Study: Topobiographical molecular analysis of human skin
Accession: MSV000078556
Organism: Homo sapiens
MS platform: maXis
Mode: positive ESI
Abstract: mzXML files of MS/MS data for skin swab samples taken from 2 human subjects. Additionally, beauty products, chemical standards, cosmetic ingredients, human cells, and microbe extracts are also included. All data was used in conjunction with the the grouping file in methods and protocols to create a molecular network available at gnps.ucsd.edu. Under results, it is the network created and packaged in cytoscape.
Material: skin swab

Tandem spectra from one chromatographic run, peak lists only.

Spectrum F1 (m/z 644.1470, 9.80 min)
644.1438:36 642.4866:100 640.1068:11 639.1349:14 638.4684:15 637.4843:16 637.1478:16 636.8176:9 534.0367:7 510.8996:10 415.3287:8 299.0728:6 298.7363:10 240.1798:7 233.1758:10 231.1972:9 185.1265:7 175.1301:9 173.1554:21 117.0910:11 115.1105:10

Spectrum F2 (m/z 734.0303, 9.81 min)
729.0598:18 728.5527:18 728.0487:23 724.9997:15 724.5111:13 521.4047:13 463.3567:16 406.3252:14 405.3188:21 399.8188:19 396.2623:11 348.2847:14 347.2343:14 312.7588:17 309.7000:14 309.2028:12 291.2162:16 290.2431:14 289.2371:16 283.7326:18 282.9407:12 280.6902:25 280.1821:22 251.1596:24 241.1954:11 233.1714:12 231.1940:36 222.1434:11 214.1536:15 175.1316:22 173.1529:100 117.0883:14 115.1117:28

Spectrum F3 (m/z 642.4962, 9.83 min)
642.4893:100 640.4486:32 639.4655:22 639.1368:31 639.0029:14 638.8286:12 638.4609:19 638.1593:13 637.8207:21 637.4849:38 637.1456:58 636.8119:23 636.6530:12 599.7702:14 501.7141:12 456.6774:13 418.6661:14 298.7481:13 292.2190:15 290.2410:14 270.2154:13 233.1752:27 231.1913:12 185.1320:14 175.1309:17 173.1524:34 118.0975:13 117.0907:50 115.1099:47

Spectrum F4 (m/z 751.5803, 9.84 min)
751.5709:100 749.9019:7 749.2759:6 748.5577:8 748.2917:6 745.8459:6 743.5632:11 728.8781:5 714.5245:9 714.0494:5 682.2947:7 605.5190:5 600.8754:6 599.9692:8 591.3806:6 584.7947:6 563.3737:6 425.2654:7 366.1419:6 292.2237:7 289.2370:13 269.2489:6 243.9410:10 233.1661:5 231.1919:6 227.2045:5 217.1695:6 175.1345:5 174.1527:10 173.1520:17 157.1165:11 117.0914:6 115.1114:6

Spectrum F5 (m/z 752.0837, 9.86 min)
752.0733:100 750.5626:8 750.5224:5 749.5673:7 748.5140:6 747.9865:5 747.6766:5 744.9935:5 743.5574:10 619.4333:5 452.8526:5 418.9870:8 414.8342:6 380.9114:5 365.1336:5 363.2790:5 347.2748:5 308.9308:5 306.8928:5 298.7426:5 290.2385:5 273.2005:5 269.7185:6 237.2614:6 227.1942:7 226.9491:6 192.1603:5 175.1294:5 174.1597:5 173.1507:9 141.1159:6 123.1189:5 117.0892:8 115.1118:9 108.0845:6

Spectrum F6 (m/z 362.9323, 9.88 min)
243.1126:14 226.9476:46 216.9117:13 212.9043:12 182.0877:12 164.0754:32 163.0732:100 159.9602:13 158.9622:44 155.1613:14 109.0976:12 105.0354:39

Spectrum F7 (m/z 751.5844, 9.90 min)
743.5646:35 743.0684:44 710.3660:44 679.4462:40 603.6220:40 526.8975:40 485.3390:31 481.2501:42 445.2732:40 429.2900:37 422.7720:40 387.8886:42 337.1010:54 292.2170:40 291.9026:42 261.2027:44 259.9158:44 241.2143:40 233.1664:60 231.1913:90 173.1514:100 117.0926:94 115.0791:44
